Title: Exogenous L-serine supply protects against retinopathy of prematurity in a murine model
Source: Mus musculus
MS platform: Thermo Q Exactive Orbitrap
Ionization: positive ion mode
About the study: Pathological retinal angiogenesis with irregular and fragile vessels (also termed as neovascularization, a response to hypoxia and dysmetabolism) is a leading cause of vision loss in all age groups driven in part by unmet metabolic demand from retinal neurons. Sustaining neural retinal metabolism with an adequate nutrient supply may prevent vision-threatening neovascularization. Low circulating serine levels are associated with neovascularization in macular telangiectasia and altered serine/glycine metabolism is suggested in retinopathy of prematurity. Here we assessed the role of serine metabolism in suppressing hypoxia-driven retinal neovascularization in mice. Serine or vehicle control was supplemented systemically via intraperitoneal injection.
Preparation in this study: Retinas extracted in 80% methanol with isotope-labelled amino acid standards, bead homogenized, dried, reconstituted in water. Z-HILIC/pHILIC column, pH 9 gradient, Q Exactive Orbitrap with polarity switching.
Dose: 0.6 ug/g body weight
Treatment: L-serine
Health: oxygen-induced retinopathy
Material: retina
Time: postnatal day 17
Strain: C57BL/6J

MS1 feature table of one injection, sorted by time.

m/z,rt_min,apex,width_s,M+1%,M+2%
85.0764,8.42,6.2e4,9,-,-
314.1445,8.42,6.2e4,6,-,-
87.0557,8.42,6.2e4,8,-,-
113.0710,8.42,6.1e4,5,-,-
122.0711,8.42,5.8e4,5,-,-
75.1003,8.42,5.4e4,8,-,-
102.1279,8.42,5.2e4,19,-,-
85.0400,8.42,5.0e4,8,-,-
159.0760,8.42,4.4e4,9,-,-
166.0969,8.42,4.3e4,24,-,-
126.0660,8.42,4.1e4,9,-,-
156.0762,8.42,3.8e4,4,-,-
115.0502,8.42,3.6e4,11,-,-
84.6832,8.42,2.7e4,30,-,-
89.0552,8.42,2.6e4,13,-,-
127.0501,8.42,2.2e4,20,-,-
159.1126,8.42,2.1e4,14,-,-
144.0652,8.44,1.8e5,15,12,-
80.0499,8.44,6.9e4,23,-,-
206.0392,8.44,6.7e4,18,-,-
218.1127,8.44,5.0e4,9,-,-
166.0470,8.44,3.8e4,12,-,-
207.1030,8.44,3.7e4,11,-,-
189.0668,8.44,3.6e4,13,-,-
347.2415,8.44,2.2e4,20,-,-
85.0418,8.44,2.2e4,12,-,-
442.1180,8.47,1.8e5,10,16,-
168.0893,8.47,1.7e5,14,-,-
276.1795,8.47,1.5e5,15,14,-
395.1042,8.47,1.5e5,13,16,-
163.0726,8.47,1.0e5,16,-,-
105.9536,8.47,6.6e4,9,-,-
79.0421,8.47,5.7e4,19,-,-
267.0577,8.47,4.9e4,16,-,-
206.0937,8.47,4.4e4,18,-,-
417.0862,8.47,3.6e4,9,-,-
132.9645,8.47,3.3e4,52,-,-
145.9788,8.47,3.3e4,49,-,-
458.0918,8.47,2.4e4,13,-,-
174.1272,8.47,2.2e4,14,-,-
